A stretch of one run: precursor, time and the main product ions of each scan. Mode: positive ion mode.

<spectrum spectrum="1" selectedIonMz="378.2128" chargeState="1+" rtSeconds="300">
<mz_array>97.136 99.029 101.090 115.046 123.085 141.109 157.035 248.164 360.275 361.259</mz_array>
<intensity_array>55 61 59 44 36 45 57 52 91 100</intensity_array>
</spectrum>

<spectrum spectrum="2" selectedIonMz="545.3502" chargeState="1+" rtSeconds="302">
<mz_array>415.226 457.208 468.365 469.376 485.323 487.399 509.288 510.382 527.301 528.265</mz_array>
<intensity_array>20 16 22 20 23 16 11 18 100 61</intensity_array>
</spectrum>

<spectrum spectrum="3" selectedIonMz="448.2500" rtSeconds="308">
<mz_array>123.077 169.145 204.080 318.157 337.005 355.839 393.066 413.284 430.460 431.312</mz_array>
<intensity_array>8 10 7 17 8 7 100 11 18 36</intensity_array>
</spectrum>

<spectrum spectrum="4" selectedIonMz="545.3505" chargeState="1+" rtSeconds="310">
<mz_array>468.495 469.406 485.466 486.423 487.376 489.242 510.377 527.334 528.400 545.357</mz_array>
<intensity_array>19 11 17 17 22 14 18 68 44 100</intensity_array>
</spectrum>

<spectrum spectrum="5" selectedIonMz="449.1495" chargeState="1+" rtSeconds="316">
<mz_array>389.130 393.132 413.384 414.312 431.364 432.415</mz_array>
<intensity_array>3 100 2 2 13 13</intensity_array>
</spectrum>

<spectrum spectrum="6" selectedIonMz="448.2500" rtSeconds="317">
<mz_array>99.042 113.131 157.078 169.065 318.149 371.313 393.129 413.230 430.340 431.224</mz_array>
<intensity_array>11 10 14 17 31 12 41 27 49 100</intensity_array>
</spectrum>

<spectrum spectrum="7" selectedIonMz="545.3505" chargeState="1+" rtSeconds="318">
<mz_array>253.120 315.186 413.130 415.302 485.100 487.295 509.308 510.239 527.294 528.271</mz_array>
<intensity_array>14 14 16 14 20 23 22 24 100 63</intensity_array>
</spectrum>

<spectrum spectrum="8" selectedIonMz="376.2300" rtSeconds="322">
<mz_array>97.068 99.013 112.990 157.032 169.182 319.127 320.109 341.147 358.331 359.187</mz_array>
<intensity_array>8 23 7 36 6 24 100 23 19 62</intensity_array>
</spectrum>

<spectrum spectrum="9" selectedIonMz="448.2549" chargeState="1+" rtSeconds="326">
<mz_array>99.047 113.099 115.075 122.968 169.005 318.210 413.224 429.408 430.350 431.191</mz_array>
<intensity_array>14 16 17 15 26 41 32 16 55 100</intensity_array>
</spectrum>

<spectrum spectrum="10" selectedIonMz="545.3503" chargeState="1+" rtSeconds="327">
<mz_array>414.815 457.285 471.257 485.144 487.215 489.053 501.330 510.331 527.357 528.438</mz_array>
<intensity_array>27 21 10 14 29 12 21 25 100 62</intensity_array>
</spectrum>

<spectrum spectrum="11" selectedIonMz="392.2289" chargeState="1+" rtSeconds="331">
<mz_array>97.133 99.092 113.075 115.118 157.019 262.201 332.142 357.157 374.238 375.139</mz_array>
<intensity_array>18 20 32 15 22 14 15 40 80 100</intensity_array>
</spectrum>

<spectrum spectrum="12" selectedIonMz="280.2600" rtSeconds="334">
<mz_array>149.125 156.137 165.154 170.166 179.171 184.165 198.190 245.212 262.246 263.225</mz_array>
<intensity_array>3 3 4 2 5 4 2 45 6 100</intensity_array>
</spectrum>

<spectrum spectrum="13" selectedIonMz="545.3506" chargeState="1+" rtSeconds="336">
<mz_array>341.344 455.431 469.492 485.260 486.961 499.442 510.265 526.561 527.401 528.412</mz_array>
<intensity_array>23 18 29 29 22 17 25 22 100 99</intensity_array>
</spectrum>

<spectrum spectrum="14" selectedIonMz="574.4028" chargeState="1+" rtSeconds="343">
<mz_array>383.162 401.162 444.287 497.392 514.306 521.294 539.271 555.597 556.520 557.362</mz_array>
<intensity_array>7 13 10 13 10 8 56 9 37 100</intensity_array>
</spectrum>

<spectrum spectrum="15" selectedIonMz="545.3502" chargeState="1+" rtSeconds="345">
<mz_array>337.290 415.214 457.440 471.366 501.448 509.440 510.528 526.737 527.474 528.491</mz_array>
<intensity_array>23 30 39 24 22 19 20 21 100 79</intensity_array>
</spectrum>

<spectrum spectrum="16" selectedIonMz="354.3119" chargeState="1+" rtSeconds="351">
<mz_array>103.050 175.146 294.200 295.130 296.170 308.260 318.307 319.289 336.242 337.198</mz_array>
<intensity_array>26 11 20 13 16 10 13 16 100 49</intensity_array>
</spectrum>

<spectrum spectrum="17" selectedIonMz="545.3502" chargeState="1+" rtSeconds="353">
<mz_array>372.347 413.238 415.103 457.261 485.228 499.415 509.489 510.526 527.378 528.385</mz_array>
<intensity_array>20 24 32 21 38 24 28 23 100 76</intensity_array>
</spectrum>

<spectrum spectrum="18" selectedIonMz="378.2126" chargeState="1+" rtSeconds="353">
<mz_array>97.025 99.072 101.102 115.065 123.106 140.943 157.106 248.054 360.259 361.177</mz_array>
<intensity_array>35 65 26 40 34 30 46 34 97 100</intensity_array>
</spectrum>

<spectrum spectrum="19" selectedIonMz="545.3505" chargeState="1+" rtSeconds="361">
<mz_array>184.046 355.356 415.303 487.292 499.365 509.474 510.420 526.298 527.374 528.376</mz_array>
<intensity_array>10 8 19 17 13 15 16 44 100 47</intensity_array>
</spectrum>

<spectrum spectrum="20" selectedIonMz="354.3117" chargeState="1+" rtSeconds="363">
<mz_array>103.130 175.144 266.186 267.115 294.185 295.061 296.245 308.254 336.202 337.332</mz_array>
<intensity_array>19 16 9 7 13 16 12 11 100 45</intensity_array>
</spectrum>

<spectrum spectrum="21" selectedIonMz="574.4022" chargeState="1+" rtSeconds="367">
<mz_array>383.158 401.264 444.239 514.608 523.281 539.180 555.679 556.479 557.366 574.400</mz_array>
<intensity_array>10 13 11 14 14 70 12 34 100 71</intensity_array>
</spectrum>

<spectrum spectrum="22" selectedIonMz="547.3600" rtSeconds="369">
<mz_array>393.275 417.366 471.395 485.557 487.316 503.482 511.518 512.410 529.370 530.454</mz_array>
<intensity_array>8 15 8 8 34 7 13 18 100 66</intensity_array>
</spectrum>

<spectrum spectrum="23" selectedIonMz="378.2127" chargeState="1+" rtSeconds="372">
<mz_array>97.060 99.109 111.121 113.081 115.030 123.159 157.163 248.188 360.272 361.241</mz_array>
<intensity_array>59 46 26 28 46 25 33 45 100 71</intensity_array>
</spectrum>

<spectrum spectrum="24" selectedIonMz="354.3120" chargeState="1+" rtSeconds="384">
<mz_array>103.116 116.053 175.158 266.284 267.110 294.289 308.319 318.257 336.258 337.317</mz_array>
<intensity_array>19 40 16 10 18 8 37 16 100 37</intensity_array>
</spectrum>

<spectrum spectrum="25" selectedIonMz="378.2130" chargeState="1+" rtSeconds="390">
<mz_array>97.078 99.043 113.148 115.115 123.095 141.166 157.167 248.070 360.208 361.231</mz_array>
<intensity_array>40 61 29 72 46 34 38 32 100 65</intensity_array>
</spectrum>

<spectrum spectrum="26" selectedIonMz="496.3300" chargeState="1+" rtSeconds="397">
<mz_array>104.092 105.093 184.087 185.040 186.057 476.437 477.419 478.355 479.358 496.334</mz_array>
<intensity_array>8 3 27 11 5 4 52 100 3 9</intensity_array>
</spectrum>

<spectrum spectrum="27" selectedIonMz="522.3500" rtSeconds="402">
<mz_array>104.107 184.074 185.077 186.078 504.336 522.348</mz_array>
<intensity_array>3 100 40 26 4 7</intensity_array>
</spectrum>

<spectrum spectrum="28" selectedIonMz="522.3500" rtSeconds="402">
<mz_array>184.072 185.064 186.060 502.417 503.666 504.342 505.355</mz_array>
<intensity_array>70 31 23 3 6 100 2</intensity_array>
</spectrum>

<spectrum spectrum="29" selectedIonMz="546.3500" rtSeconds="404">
<mz_array>104.107 105.110 133.086 184.074 185.077 186.078 528.335 546.345</mz_array>
<intensity_array>44 14 2 100 34 20 11 45</intensity_array>
</spectrum>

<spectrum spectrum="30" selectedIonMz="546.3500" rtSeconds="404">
<mz_array>184.051 185.055 186.049 526.411 527.406 528.357 529.353</mz_array>
<intensity_array>33 11 4 4 95 100 76</intensity_array>
</spectrum>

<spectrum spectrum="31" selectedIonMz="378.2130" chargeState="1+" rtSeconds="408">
<mz_array>97.015 99.088 112.940 115.121 123.101 141.089 157.053 248.129 360.282 361.248</mz_array>
<intensity_array>44 46 27 47 22 28 27 37 100 61</intensity_array>
</spectrum>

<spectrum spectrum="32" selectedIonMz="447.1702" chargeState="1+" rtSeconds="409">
<mz_array>259.110 272.211 279.180 280.131 335.099 336.201 391.112 392.142 430.318 431.231</mz_array>
<intensity_array>11 25 12 12 22 100 43 67 14 10</intensity_array>
</spectrum>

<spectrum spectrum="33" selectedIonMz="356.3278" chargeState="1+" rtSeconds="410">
<mz_array>181.158 256.211 282.288 296.124 297.070 310.129 311.163 320.258 338.208 339.212</mz_array>
<intensity_array>14 23 18 14 13 26 16 37 97 100</intensity_array>
</spectrum>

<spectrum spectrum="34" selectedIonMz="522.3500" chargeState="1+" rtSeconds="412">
<mz_array>104.107 105.110 184.074 185.077 186.078 504.336 522.346</mz_array>
<intensity_array>43 14 100 37 28 12 24</intensity_array>
</spectrum>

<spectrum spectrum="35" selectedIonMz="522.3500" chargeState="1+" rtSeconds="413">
<mz_array>184.085 185.090 186.077 502.393 503.471 504.393 504.999</mz_array>
<intensity_array>21 8 5 3 25 100 2</intensity_array>
</spectrum>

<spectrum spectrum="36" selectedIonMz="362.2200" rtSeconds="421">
<mz_array>97.073 99.085 101.133 111.141 113.044 123.137 157.010 302.251 344.051 345.145</mz_array>
<intensity_array>14 16 14 10 17 11 20 11 31 100</intensity_array>
</spectrum>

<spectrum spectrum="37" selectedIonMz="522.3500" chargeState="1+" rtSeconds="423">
<mz_array>104.107 105.110 167.980 184.074 185.077 186.078 458.407 461.204 504.335 522.347</mz_array>
<intensity_array>49 15 3 100 39 30 3 17 14 29</intensity_array>
</spectrum>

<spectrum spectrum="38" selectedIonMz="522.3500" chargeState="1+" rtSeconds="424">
<mz_array>184.063 185.107 186.146 458.487 461.215 486.461 502.350 503.494 504.382 505.360</mz_array>
<intensity_array>12 5 4 2 15 7 3 5 100 4</intensity_array>
</spectrum>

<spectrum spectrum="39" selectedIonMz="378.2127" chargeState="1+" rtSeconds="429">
<mz_array>97.118 99.138 101.091 111.138 115.147 123.082 157.032 248.208 360.324 361.257</mz_array>
<intensity_array>28 50 32 28 45 23 36 27 100 65</intensity_array>
</spectrum>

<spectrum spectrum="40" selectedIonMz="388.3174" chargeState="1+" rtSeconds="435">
<mz_array>99.101 169.074 269.262 311.198 325.312 328.143 352.258 353.256 370.371 371.222</mz_array>
<intensity_array>3 3 4 3 3 4 2 5 14 100</intensity_array>
</spectrum>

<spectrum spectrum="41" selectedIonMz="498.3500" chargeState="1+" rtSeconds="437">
<mz_array>104.107 184.074 185.077 186.078 480.338</mz_array>
<intensity_array>2 100 41 30 2</intensity_array>
</spectrum>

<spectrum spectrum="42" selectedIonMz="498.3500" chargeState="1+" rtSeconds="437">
<mz_array>184.084 185.045 186.074 478.421 479.405 480.388 481.213</mz_array>
<intensity_array>89 36 22 4 44 100 2</intensity_array>
</spectrum>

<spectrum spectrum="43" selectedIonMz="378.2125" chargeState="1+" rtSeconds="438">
<mz_array>99.066 101.118 113.018 115.082 141.160 157.021 248.278 292.774 360.250 361.186</mz_array>
<intensity_array>71 38 44 44 36 45 41 72 91 100</intensity_array>
</spectrum>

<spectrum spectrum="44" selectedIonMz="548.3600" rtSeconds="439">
<mz_array>184.086 185.040 186.074 528.428 529.413 530.358 531.089 548.361</mz_array>
<intensity_array>32 10 4 4 100 88 3 8</intensity_array>
</spectrum>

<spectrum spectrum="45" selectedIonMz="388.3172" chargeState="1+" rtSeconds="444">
<mz_array>169.137 203.033 269.194 311.201 325.321 352.294 353.223 370.275 371.222 388.320</mz_array>
<intensity_array>4 2 3 3 3 3 7 20 100 37</intensity_array>
</spectrum>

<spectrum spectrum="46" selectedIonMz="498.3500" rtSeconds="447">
<mz_array>104.107 105.111 184.074 185.077 186.078 480.336 498.349</mz_array>
<intensity_array>14 4 100 36 33 8 19</intensity_array>
</spectrum>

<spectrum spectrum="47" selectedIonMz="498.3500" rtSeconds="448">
<mz_array>104.106 184.031 185.035 186.073 438.249 463.309 478.432 479.363 480.366 481.345</mz_array>
<intensity_array>2 47 22 13 2 4 4 15 100 25</intensity_array>
</spectrum>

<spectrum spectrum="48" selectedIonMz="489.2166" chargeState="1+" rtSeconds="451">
<mz_array>377.034 433.099 433.877 471.337</mz_array>
<intensity_array>51 100 2 3</intensity_array>
</spectrum>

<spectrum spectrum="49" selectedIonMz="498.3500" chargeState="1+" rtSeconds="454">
<mz_array>104.107 105.110 106.111 125.000 184.074 185.077 186.078 315.279 480.335 498.347</mz_array>
<intensity_array>43 13 2 2 100 39 28 2 10 14</intensity_array>
</spectrum>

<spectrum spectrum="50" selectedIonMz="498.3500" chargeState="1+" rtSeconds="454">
<mz_array>104.111 105.104 184.072 185.064 186.050 478.407 479.397 480.345</mz_array>
<intensity_array>11 5 36 13 5 4 100 94</intensity_array>
</spectrum>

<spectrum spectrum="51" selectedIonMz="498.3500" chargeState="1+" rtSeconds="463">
<mz_array>104.107 105.110 184.074 185.077 186.078 315.280 480.335 498.346</mz_array>
<intensity_array>44 15 100 36 29 3 10 18</intensity_array>
</spectrum>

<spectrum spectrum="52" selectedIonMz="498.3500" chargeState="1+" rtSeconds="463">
<mz_array>104.115 105.105 184.065 185.098 186.092 478.342 479.430 480.358 498.346</mz_array>
<intensity_array>8 3 25 10 6 5 52 100 3</intensity_array>
</spectrum>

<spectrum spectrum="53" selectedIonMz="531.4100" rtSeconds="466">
<mz_array>104.107 105.110 184.074 185.077 186.078 512.393 513.395 531.405</mz_array>
<intensity_array>47 15 100 34 25 5 17 57</intensity_array>
</spectrum>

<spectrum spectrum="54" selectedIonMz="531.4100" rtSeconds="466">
<mz_array>184.097 185.086 186.102 511.505 512.506 513.474</mz_array>
<intensity_array>31 12 5 5 91 100</intensity_array>
</spectrum>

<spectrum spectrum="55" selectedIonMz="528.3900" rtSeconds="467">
<mz_array>104.107 184.074 258.111 510.383 528.394</mz_array>
<intensity_array>45 100 2 11 40</intensity_array>
</spectrum>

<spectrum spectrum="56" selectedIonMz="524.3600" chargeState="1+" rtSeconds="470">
<mz_array>184.038 185.076 186.081 504.395 505.405 506.375</mz_array>
<intensity_array>23 9 6 3 37 100</intensity_array>
</spectrum>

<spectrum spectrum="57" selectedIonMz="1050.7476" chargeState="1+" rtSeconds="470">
<mz_array>104.107 125.000 184.074 258.111 504.346 511.389 522.356 529.400</mz_array>
<intensity_array>57 2 100 3 10 10 49 52</intensity_array>
</spectrum>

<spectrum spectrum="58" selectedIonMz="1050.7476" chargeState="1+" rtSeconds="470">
<mz_array>504.346 511.383 522.328 523.319 528.490 529.379 536.331 543.404 625.440 632.452</mz_array>
<intensity_array>15 15 100 3 4 100 7 8 44 44</intensity_array>
</spectrum>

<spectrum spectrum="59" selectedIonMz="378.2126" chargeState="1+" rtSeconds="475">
<mz_array>97.041 99.126 101.101 113.139 115.059 157.136 195.174 248.157 360.386 361.248</mz_array>
<intensity_array>44 44 26 43 39 37 32 33 74 100</intensity_array>
</spectrum>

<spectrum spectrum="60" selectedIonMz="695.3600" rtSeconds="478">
<mz_array>465.207 507.282 565.284 591.367 607.443 637.418 656.776 677.427 678.440 686.726</mz_array>
<intensity_array>19 16 37 17 13 28 14 36 13 100</intensity_array>
</spectrum>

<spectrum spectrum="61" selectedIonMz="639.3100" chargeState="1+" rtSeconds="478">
<mz_array>337.024 393.087 394.090 395.092 471.123 526.184 527.187 582.246 583.250 639.312</mz_array>
<intensity_array>3 4 9 7 3 15 31 24 100 15</intensity_array>
</spectrum>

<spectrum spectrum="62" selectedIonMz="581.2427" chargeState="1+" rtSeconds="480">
<mz_array>525.269 526.084</mz_array>
<intensity_array>100 71</intensity_array>
</spectrum>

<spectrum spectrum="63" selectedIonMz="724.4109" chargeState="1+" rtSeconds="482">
<mz_array>593.537 594.363 664.590 666.489 675.577 689.577 706.647 707.557 714.048 716.378</mz_array>
<intensity_array>16 26 41 17 21 24 100 43 44 17</intensity_array>
</spectrum>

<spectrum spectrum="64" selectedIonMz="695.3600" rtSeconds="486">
<mz_array>451.231 549.578 635.374 636.369 637.513 665.300 676.731 677.497 678.439 686.907</mz_array>
<intensity_array>63 53 70 39 86 42 41 100 63 92</intensity_array>
</spectrum>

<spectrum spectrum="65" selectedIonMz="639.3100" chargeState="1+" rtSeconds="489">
<mz_array>337.024 393.087 394.090 395.092 471.125 526.185 527.187 582.247 583.250 639.312</mz_array>
<intensity_array>3 3 9 7 4 15 30 23 100 15</intensity_array>
</spectrum>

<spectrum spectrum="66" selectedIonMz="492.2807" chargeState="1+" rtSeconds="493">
<mz_array>123.151 157.155 211.146 362.205 432.225 433.369 457.406 473.468 474.480 475.308</mz_array>
<intensity_array>11 12 23 35 27 37 16 25 100 68</intensity_array>
</spectrum>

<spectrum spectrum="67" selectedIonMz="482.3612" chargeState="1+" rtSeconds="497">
<mz_array>104.080 184.129 405.282 423.373 463.328 464.378 465.386 482.363</mz_array>
<intensity_array>100 3 2 2 2 7 9 57</intensity_array>
</spectrum>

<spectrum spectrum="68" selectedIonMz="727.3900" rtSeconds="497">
<mz_array>123.041 369.184 481.325 557.207 570.548 613.270 617.400 636.580 669.332 727.384</mz_array>
<intensity_array>4 11 4 4 4 44 4 4 100 27</intensity_array>
</spectrum>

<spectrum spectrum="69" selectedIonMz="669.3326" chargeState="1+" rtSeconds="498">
<mz_array>181.026 189.032 245.094 283.110 313.121 369.183 501.145 557.208 613.270 669.332</mz_array>
<intensity_array>22 4 8 12 33 100 4 55 83 32</intensity_array>
</spectrum>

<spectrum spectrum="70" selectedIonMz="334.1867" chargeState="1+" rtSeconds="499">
<mz_array>97.108 101.123 112.987 115.046 149.115 157.118 169.160 171.130 316.282 317.159</mz_array>
<intensity_array>30 27 14 18 14 16 18 25 71 100</intensity_array>
</spectrum>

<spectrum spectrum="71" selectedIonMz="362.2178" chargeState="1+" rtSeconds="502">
<mz_array>99.067 113.046 115.068 123.106 157.102 302.152 303.220 327.161 344.252 345.157</mz_array>
<intensity_array>19 12 7 11 13 9 40 11 31 100</intensity_array>
</spectrum>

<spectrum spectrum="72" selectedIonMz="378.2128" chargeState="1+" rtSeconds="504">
<mz_array>97.065 99.044 113.060 123.080 141.091 318.211 319.195 335.834 336.221 337.207</mz_array>
<intensity_array>5 5 2 3 2 18 100 3 6 5</intensity_array>
</spectrum>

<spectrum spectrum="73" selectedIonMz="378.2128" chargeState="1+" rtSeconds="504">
<mz_array>99.003 113.045 115.139 157.054 248.147 318.336 319.196 320.187 360.287 361.217</mz_array>
<intensity_array>10 7 5 6 6 9 100 5 15 13</intensity_array>
</spectrum>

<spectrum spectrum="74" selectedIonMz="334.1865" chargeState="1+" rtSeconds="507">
<mz_array>97.036 101.099 113.057 115.097 123.098 169.209 171.074 299.167 316.164 317.104</mz_array>
<intensity_array>33 27 31 17 16 19 25 15 50 100</intensity_array>
</spectrum>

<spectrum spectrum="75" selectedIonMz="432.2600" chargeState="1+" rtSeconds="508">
<mz_array>223.153 373.045 375.155 377.082 387.447 397.267 398.246 401.350 415.377 416.259</mz_array>
<intensity_array>16 14 10 54 13 13 8 9 100 62</intensity_array>
</spectrum>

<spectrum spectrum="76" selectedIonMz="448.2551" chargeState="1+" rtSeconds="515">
<mz_array>123.103 141.101 157.132 169.131 288.909 290.068 318.190 412.979 430.260 431.174</mz_array>
<intensity_array>17 34 18 20 17 24 27 48 45 100</intensity_array>
</spectrum>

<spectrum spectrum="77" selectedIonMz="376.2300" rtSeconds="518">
<mz_array>99.054 111.138 113.052 123.111 157.047 169.152 298.965 341.241 358.443 359.220</mz_array>
<intensity_array>29 7 8 9 44 7 6 31 32 100</intensity_array>
</spectrum>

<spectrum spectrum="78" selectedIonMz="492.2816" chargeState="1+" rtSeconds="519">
<mz_array>123.129 157.165 362.261 432.299 447.386 457.287 473.461 474.385 475.294 483.517</mz_array>
<intensity_array>20 14 32 28 16 25 39 100 87 30</intensity_array>
</spectrum>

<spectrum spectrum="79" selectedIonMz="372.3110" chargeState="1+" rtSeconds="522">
<mz_array>283.253 309.264 312.231 327.241 336.411 337.225 354.205 355.213 356.121 372.314</mz_array>
<intensity_array>89 3 4 5 2 10 13 62 13 100</intensity_array>
</spectrum>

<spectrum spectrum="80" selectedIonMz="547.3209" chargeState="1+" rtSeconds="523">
<mz_array>417.264 459.419 487.282 488.279 489.365 511.368 512.386 528.663 529.485 530.351</mz_array>
<intensity_array>18 7 49 28 10 12 7 16 100 24</intensity_array>
</spectrum>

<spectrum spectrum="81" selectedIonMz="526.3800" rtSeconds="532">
<mz_array>184.044 185.034 186.057 506.379 507.427 508.376 509.359</mz_array>
<intensity_array>73 32 19 4 24 100 9</intensity_array>
</spectrum>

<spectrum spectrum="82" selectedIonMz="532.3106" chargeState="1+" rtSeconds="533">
<mz_array>403.231 445.264 473.437 475.417 487.424 497.435 514.834 515.503 516.368 524.853</mz_array>
<intensity_array>16 13 21 12 9 19 16 100 23 34</intensity_array>
</spectrum>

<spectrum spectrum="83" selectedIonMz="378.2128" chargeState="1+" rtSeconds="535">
<mz_array>99.087 101.092 113.152 115.110 123.110 141.130 157.145 248.178 360.286 361.246</mz_array>
<intensity_array>43 33 35 63 31 30 62 32 94 100</intensity_array>
</spectrum>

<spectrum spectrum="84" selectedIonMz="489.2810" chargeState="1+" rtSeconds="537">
<mz_array>359.261 401.145 429.263 431.215 445.277 453.382 470.796 471.415 472.256 480.804</mz_array>
<intensity_array>9 20 13 17 11 16 20 100 38 50</intensity_array>
</spectrum>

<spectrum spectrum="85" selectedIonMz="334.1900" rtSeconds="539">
<mz_array>97.093 99.119 113.114 149.047 167.158 169.129 171.135 299.207 316.391 317.287</mz_array>
<intensity_array>35 19 25 18 18 25 23 28 73 100</intensity_array>
</spectrum>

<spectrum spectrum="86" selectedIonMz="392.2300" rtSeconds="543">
<mz_array>97.119 99.037 113.041 149.065 157.112 280.156 357.204 373.427 374.330 375.193</mz_array>
<intensity_array>20 26 25 25 30 25 33 25 98 100</intensity_array>
</spectrum>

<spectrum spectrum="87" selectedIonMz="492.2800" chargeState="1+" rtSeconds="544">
<mz_array>157.034 248.179 362.162 432.174 447.411 457.287 473.424 474.437 475.302 483.904</mz_array>
<intensity_array>23 12 29 34 13 23 37 100 70 17</intensity_array>
</spectrum>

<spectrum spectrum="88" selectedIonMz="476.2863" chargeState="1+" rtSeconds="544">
<mz_array>363.313 389.285 417.280 419.296 421.342 431.423 441.520 458.509 459.401 460.310</mz_array>
<intensity_array>8 6 15 11 6 9 24 17 100 33</intensity_array>
</spectrum>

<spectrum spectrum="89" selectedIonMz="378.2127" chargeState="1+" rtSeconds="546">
<mz_array>111.116 113.106 115.132 123.131 141.137 157.122 248.258 318.263 360.308 361.241</mz_array>
<intensity_array>38 45 53 33 32 37 49 21 100 95</intensity_array>
</spectrum>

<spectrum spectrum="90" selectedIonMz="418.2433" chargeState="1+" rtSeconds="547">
<mz_array>275.268 331.295 359.336 363.222 373.271 375.269 383.268 384.249 401.236 402.237</mz_array>
<intensity_array>6 8 15 16 9 6 10 8 100 31</intensity_array>
</spectrum>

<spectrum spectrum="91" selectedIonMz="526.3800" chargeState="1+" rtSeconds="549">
<mz_array>184.056 185.082 186.055 506.412 507.417 508.372</mz_array>
<intensity_array>30 12 5 4 89 100</intensity_array>
</spectrum>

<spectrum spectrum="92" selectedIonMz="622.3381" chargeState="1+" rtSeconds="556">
<mz_array>459.325 503.204 506.357 562.303 563.248 587.205 603.602 604.421 605.449 613.138</mz_array>
<intensity_array>4 10 9 100 18 5 6 11 8 3</intensity_array>
</spectrum>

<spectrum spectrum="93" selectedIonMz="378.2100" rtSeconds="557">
<mz_array>97.052 99.105 113.091 115.108 141.063 157.154 248.216 343.211 360.279 361.240</mz_array>
<intensity_array>48 68 38 40 42 40 35 31 100 98</intensity_array>
</spectrum>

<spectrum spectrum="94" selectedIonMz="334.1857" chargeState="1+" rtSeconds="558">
<mz_array>97.104 99.101 111.144 113.130 169.125 171.073 215.094 299.092 316.212 317.247</mz_array>
<intensity_array>33 20 18 18 28 27 19 26 89 100</intensity_array>
</spectrum>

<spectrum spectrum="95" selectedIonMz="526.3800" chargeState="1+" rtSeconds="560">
<mz_array>184.071 185.052 186.032 506.388 507.448 508.388 509.316</mz_array>
<intensity_array>16 6 5 4 12 100 3</intensity_array>
</spectrum>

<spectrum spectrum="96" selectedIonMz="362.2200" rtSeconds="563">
<mz_array>97.063 99.009 101.121 111.086 113.116 156.975 327.266 343.721 344.359 345.197</mz_array>
<intensity_array>11 25 10 13 15 18 9 10 27 100</intensity_array>
</spectrum>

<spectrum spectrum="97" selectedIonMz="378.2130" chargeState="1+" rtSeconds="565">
<mz_array>97.083 98.983 113.101 115.129 141.130 156.990 248.145 343.248 360.219 361.174</mz_array>
<intensity_array>36 43 31 36 27 34 35 38 100 80</intensity_array>
</spectrum>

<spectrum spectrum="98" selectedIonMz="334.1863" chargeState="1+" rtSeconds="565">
<mz_array>97.117 99.099 113.041 115.150 157.162 169.117 215.170 299.207 316.180 317.230</mz_array>
<intensity_array>20 16 28 29 21 34 22 21 65 100</intensity_array>
</spectrum>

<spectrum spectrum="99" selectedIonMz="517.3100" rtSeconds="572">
<mz_array>255.244 387.306 443.275 457.160 459.224 481.370 482.323 498.778 499.478 500.426</mz_array>
<intensity_array>12 28 13 36 16 13 14 16 100 28</intensity_array>
</spectrum>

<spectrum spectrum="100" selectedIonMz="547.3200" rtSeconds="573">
<mz_array>417.272 459.420 487.251 488.367 489.301 503.420 512.356 528.521 529.462 530.373</mz_array>
<intensity_array>26 10 39 18 15 8 11 18 100 43</intensity_array>
</spectrum>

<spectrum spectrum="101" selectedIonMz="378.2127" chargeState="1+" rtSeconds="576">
<mz_array>99.030 101.126 115.116 123.128 141.147 157.056 248.104 343.116 360.286 361.146</mz_array>
<intensity_array>63 35 46 40 30 52 43 30 100 99</intensity_array>
</spectrum>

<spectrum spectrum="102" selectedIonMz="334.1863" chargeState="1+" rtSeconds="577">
<mz_array>97.086 101.086 113.128 157.136 167.122 169.096 171.065 299.138 316.236 317.156</mz_array>
<intensity_array>32 29 19 20 20 27 25 25 62 100</intensity_array>
</spectrum>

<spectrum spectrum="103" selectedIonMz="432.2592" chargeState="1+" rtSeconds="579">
<mz_array>319.076 321.080 333.240 373.160 375.312 387.280 397.448 398.302 415.237 416.246</mz_array>
<intensity_array>9 9 6 15 8 9 16 10 100 65</intensity_array>
</spectrum>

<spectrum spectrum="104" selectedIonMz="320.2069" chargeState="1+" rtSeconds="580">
<mz_array>123.124 233.154 261.137 263.128 275.201 277.257 279.213 285.175 303.217 304.203</mz_array>
<intensity_array>7 12 16 13 14 8 7 15 100 10</intensity_array>
</spectrum>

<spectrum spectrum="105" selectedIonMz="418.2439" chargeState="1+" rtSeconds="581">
<mz_array>321.255 331.283 345.265 359.308 361.110 363.180 373.238 383.265 401.340 402.300</mz_array>
<intensity_array>13 14 7 12 7 16 7 14 100 33</intensity_array>
</spectrum>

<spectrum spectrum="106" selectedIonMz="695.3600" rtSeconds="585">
<mz_array>413.237 507.268 565.284 607.410 619.597 635.443 637.477 659.481 677.488 678.451</mz_array>
<intensity_array>38 22 59 34 23 59 43 77 100 24</intensity_array>
</spectrum>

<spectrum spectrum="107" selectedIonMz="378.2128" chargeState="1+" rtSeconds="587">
<mz_array>97.087 99.009 113.071 115.108 123.148 141.146 157.027 318.143 360.232 361.171</mz_array>
<intensity_array>43 53 31 32 30 36 55 40 100 92</intensity_array>
</spectrum>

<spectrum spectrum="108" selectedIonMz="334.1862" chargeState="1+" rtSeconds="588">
<mz_array>97.112 101.015 113.130 115.041 169.120 171.163 274.250 299.162 316.221 317.208</mz_array>
<intensity_array>38 30 21 29 35 26 19 23 63 100</intensity_array>
</spectrum>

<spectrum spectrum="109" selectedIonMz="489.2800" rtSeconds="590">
<mz_array>359.215 401.194 429.197 431.336 445.260 453.235 454.225 471.374 472.290 480.795</mz_array>
<intensity_array>14 22 29 14 10 11 11 100 32 45</intensity_array>
</spectrum>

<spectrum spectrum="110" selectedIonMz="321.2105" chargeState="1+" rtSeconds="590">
<mz_array>109.101 121.101 123.081 137.096 233.116 233.152 261.111 303.195 303.232 321.210</mz_array>
<intensity_array>1 1 1 1 1 1 1 1 1 100</intensity_array>
</spectrum>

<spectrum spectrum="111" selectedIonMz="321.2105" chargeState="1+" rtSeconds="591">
<mz_array>123.164 233.136 261.129 263.169 275.151 277.340 279.170 285.169 303.205 304.140</mz_array>
<intensity_array>6 9 17 18 13 5 10 16 100 8</intensity_array>
</spectrum>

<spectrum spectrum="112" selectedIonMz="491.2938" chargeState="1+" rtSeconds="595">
<mz_array>123.134 157.125 362.289 415.067 432.338 456.253 457.276 474.415 475.335 483.888</mz_array>
<intensity_array>16 20 46 14 41 14 37 100 89 16</intensity_array>
</spectrum>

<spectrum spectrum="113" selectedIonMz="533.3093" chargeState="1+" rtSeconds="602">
<mz_array>403.283 445.401 473.259 474.188 475.160 497.398 514.590 515.390 516.309 524.697</mz_array>
<intensity_array>16 9 20 14 12 21 14 100 17 26</intensity_array>
</spectrum>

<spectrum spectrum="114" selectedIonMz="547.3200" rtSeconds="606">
<mz_array>417.213 459.276 487.274 488.372 489.346 511.528 512.413 528.581 529.479 530.380</mz_array>
<intensity_array>26 11 27 9 12 12 10 20 100 45</intensity_array>
</spectrum>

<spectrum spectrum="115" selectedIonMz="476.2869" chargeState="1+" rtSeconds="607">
<mz_array>389.350 403.314 417.373 419.342 431.409 441.384 442.287 458.481 459.416 460.317</mz_array>
<intensity_array>8 9 18 7 9 23 7 13 100 42</intensity_array>
</spectrum>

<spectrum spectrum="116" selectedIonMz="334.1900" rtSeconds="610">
<mz_array>97.126 99.048 101.066 109.147 167.114 169.140 171.141 274.341 316.235 317.166</mz_array>
<intensity_array>30 20 31 19 20 38 20 18 54 100</intensity_array>
</spectrum>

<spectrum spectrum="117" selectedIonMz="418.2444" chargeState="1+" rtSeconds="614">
<mz_array>123.080 123.117 335.830 359.832 360.839</mz_array>
<intensity_array>4 3 3 2 100</intensity_array>
</spectrum>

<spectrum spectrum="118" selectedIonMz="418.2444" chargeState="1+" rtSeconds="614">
<mz_array>275.073 293.111 359.212 360.936 361.839 363.240 383.321 384.242 401.230 402.165</mz_array>
<intensity_array>8 8 15 22 13 16 13 10 100 33</intensity_array>
</spectrum>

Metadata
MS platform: LTQ Velos ETD
Run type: pooled QC
Method: LC-MS/MS lipidomics, positive mode
Dataset: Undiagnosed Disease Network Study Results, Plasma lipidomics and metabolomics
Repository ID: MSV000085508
